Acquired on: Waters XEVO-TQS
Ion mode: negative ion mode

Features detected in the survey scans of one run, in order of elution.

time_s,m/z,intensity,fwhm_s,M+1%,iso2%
420,353.315,4.7e6,37,-,-
420,179.340,2.9e6,12,-,-
420,276.928,2.9e6,12,-,-
420,245.488,2.7e6,12,-,-
420,322.261,2.0e6,14,-,-
422,136.371,7.3e6,73,-,-
422,138.804,3.0e6,16,-,-
422,121.898,2.4e6,20,-,-
422,176.331,2.4e6,35,-,-
424,132.273,7.3e6,27,-,-
424,135.282,5.5e6,33,-,-
424,138.869,2.9e6,20,-,-
424,277.056,2.8e6,16,-,-
424,161.858,2.7e6,29,-,-
424,190.995,2.0e6,20,-,-
426,322.774,3.1e6,12,-,-
426,326.743,2.9e6,16,-,-
426,137.268,2.8e6,35,-,-
426,121.834,2.8e6,29,-,-
426,177.099,2.5e6,29,-,-
426,322.902,2.3e6,31,-,-
428,161.730,4.7e6,22,-,-
428,227.175,3.2e6,39,-,-
428,161.794,2.5e6,16,-,-
430,236.651,5.5e6,20,-,-
430,237.036,4.4e6,20,-,-
430,160.193,3.7e6,43,-,-
430,161.602,3.2e6,29,-,-
430,161.922,3.0e6,31,-,-
430,327.384,2.0e6,12,-,-
430,454.925,2.0e6,18,-,-
432,182.478,3.4e6,55,-,-
432,190.867,2.1e6,20,-,-
434,62.147,3.9e6,37,-,-
436,249.330,3.5e6,43,-,-
445,279.105,2.6e6,39,-,-
445,324.438,2.3e6,22,-,-
447,232.233,6.9e6,57,-,-
447,279.041,4.8e6,37,-,-
449,234.282,8.7e6,63,-,-
449,236.844,6.9e6,57,-,-
449,236.587,6.0e6,73,-,-
449,176.459,2.9e6,22,-,-
449,276.480,2.1e6,8,-,-
451,236.716,6.9e6,41,-,-
451,236.331,5.2e6,37,-,-
451,236.267,3.7e6,22,-,-
451,122.026,2.4e6,35,-,-
451,158.336,2.4e6,39,-,-
453,312.657,2.9e6,27,-,-
453,121.962,2.4e6,22,-,-
453,276.992,2.4e6,18,-,-
453,347.553,2.4e6,16,-,-
453,347.745,2.3e6,33,-,-
453,312.721,2.2e6,24,-,-
455,236.459,6.1e6,59,-,-
455,121.898,3.5e6,18,-,-
457,322.517,2.9e6,14,-,-
459,230.504,9.2e6,57,-,-
459,225.189,4.2e6,94,-,-
459,276.288,3.5e6,20,-,-
459,61.635,3.2e6,20,-,-
459,157.248,3.0e6,29,-,-
459,253.236,2.8e6,47,-,-
459,177.035,2.5e6,12,-,-
461,61.571,2.1e6,12,-,-
467,233.130,9.2e6,53,-,-
467,230.632,9.0e6,73,-,-
467,230.312,6.7e6,57,-,-
467,276.544,4.0e6,37,-,-
467,248.241,3.6e6,33,-,-
467,312.977,2.6e6,29,-,-
469,234.346,9.9e6,80,-,-
469,322.838,8.9e6,12,-,-
469,230.376,8.6e6,59,-,-
469,323.030,8.5e6,12,-,-
469,322.966,8.1e6,8,-,-
469,323.158,8.1e6,14,-,-
469,322.902,8.0e6,14,-,-
469,322.774,7.6e6,14,-,-
469,236.780,7.2e6,31,-,-
469,322.710,6.9e6,8,-,-
469,278.465,6.7e6,20,-,-
469,137.204,6.0e6,82,-,-
469,233.194,5.9e6,61,-,-
469,459.151,5.9e6,24,-,-
469,340.574,5.8e6,16,-,-
469,236.908,5.8e6,55,-,-
469,276.736,5.8e6,49,-,-
469,234.218,5.3e6,47,-,-
469,376.877,4.8e6,24,-,-
469,235.179,4.4e6,45,-,-
469,322.646,4.4e6,39,-,-
469,377.582,4.3e6,43,-,-
469,276.352,4.0e6,29,-,-
469,327.192,3.9e6,53,-,-
469,62.019,3.5e6,49,-,-
469,345.824,3.4e6,33,-,-
471,230.248,5.3e6,73,-,-
471,236.395,3.9e6,61,-,-
471,276.928,3.7e6,29,-,-
471,259.639,2.8e6,27,-,-
473,377.198,7.0e6,24,-,-
473,237.036,6.3e6,43,-,-
473,237.100,5.9e6,37,-,-
473,377.070,5.7e6,33,-,-
473,324.438,4.3e6,22,-,-
473,297.610,3.8e6,47,-,-
475,377.134,8.5e6,22,-,-
475,324.502,4.6e6,75,-,-
477,377.454,5.4e6,24,-,-
479,280.642,6.4e6,22,-,-
479,236.972,6.0e6,41,-,-
479,377.262,5.8e6,37,-,-
479,377.006,5.3e6,31,-,-
479,376.942,5.3e6,29,-,-
479,377.326,5.0e6,27,-,-
479,376.813,4.9e6,27,-,-
479,276.800,4.6e6,49,-,-
479,377.390,4.5e6,39,-,-
481,212.639,4.0e6,12,-,-
483,347.681,3.7e6,12,-,-
483,312.785,3.6e6,14,-,-
485,347.617,5.3e6,16,-,-
485,276.864,4.8e6,41,-,-
485,347.553,4.2e6,10,-,-
485,276.416,3.9e6,45,-,-
489,181.325,7.0e6,29,-,-
489,187.793,4.6e6,18,-,-
489,347.809,4.1e6,12,-,-
489,316.883,3.8e6,22,-,-
489,282.883,3.5e6,18,-,-
489,166.917,2.9e6,14,-,-
491,187.985,4.8e6,22,-,-
491,179.725,3.9e6,27,-,-
491,278.337,3.6e6,67,-,-
493,182.542,5.8e6,24,-,-
493,164.676,4.9e6,27,-,-
493,188.049,4.8e6,18,-,-
496,179.340,1.0e7,47,-,-
496,168.390,7.9e6,29,-,-
496,212.895,5.3e6,22,-,-
496,187.665,4.2e6,22,-,-
496,213.151,3.8e6,31,-,-
498,183.054,6.9e6,31,-,-
498,164.932,6.1e6,16,-,-
498,183.118,5.5e6,35,-,-
498,187.857,4.7e6,14,-,-
502,393.076,6.9e6,57,-,-
504,147.258,8.0e6,63,-,-
506,278.465,1.0e7,22,-,-
506,224.293,9.8e6,18,-,-
506,253.364,9.6e6,22,-,-
506,253.300,9.5e6,35,-,-
506,257.334,9.4e6,29,-,-
506,249.394,9.4e6,39,-,-
506,347.617,9.2e6,12,-,-
506,224.357,8.8e6,77,-,-
506,136.307,8.7e6,24,-,-
506,278.913,8.5e6,33,-,-
506,247.281,8.4e6,82,-,-
506,226.342,8.3e6,27,-,-
506,276.608,8.1e6,18,-,-
506,227.110,8.0e6,27,-,-
506,257.270,8.0e6,24,-,-
506,258.102,7.8e6,18,-,-
506,276.672,7.5e6,22,-,-
508,257.398,9.8e6,47,-,-
508,254.068,9.7e6,24,-,-
508,257.974,9.2e6,53,-,-
508,159.489,9.0e6,86,-,-
508,258.038,8.8e6,29,-,-
508,254.004,8.7e6,59,-,-
508,164.740,6.9e6,24,-,-
508,423.873,6.9e6,49,-,-
510,341.022,9.7e6,45,-,-
510,156.287,8.6e6,86,-,-
510,160.129,7.7e6,84,-,-
510,393.268,7.0e6,18,-,-
510,393.332,6.9e6,18,-,-
510,212.959,5.9e6,73,-,-
512,160.001,9.6e6,88,-,-
514,158.272,8.1e6,100,-,-
514,182.990,7.9e6,45,-,-
514,379.118,6.6e6,22,-,-
516,410.491,9.6e6,47,-,-
516,424.129,8.8e6,37,-,-
516,424.065,8.8e6,49,-,-
516,341.342,8.3e6,45,-,-
516,182.606,6.6e6,73,-,-
518,424.321,9.6e6,51,-,-
518,182.926,7.0e6,65,-,-
520,265.018,8.8e6,33,-,-
520,136.243,7.3e6,22,-,-
522,182.798,7.6e6,63,-,-
522,265.274,7.1e6,27,-,-
522,491.163,7.0e6,12,-,-
524,424.193,8.0e6,47,-,-
524,491.035,5.7e6,8,-,-
526,137.075,7.6e6,20,-,-
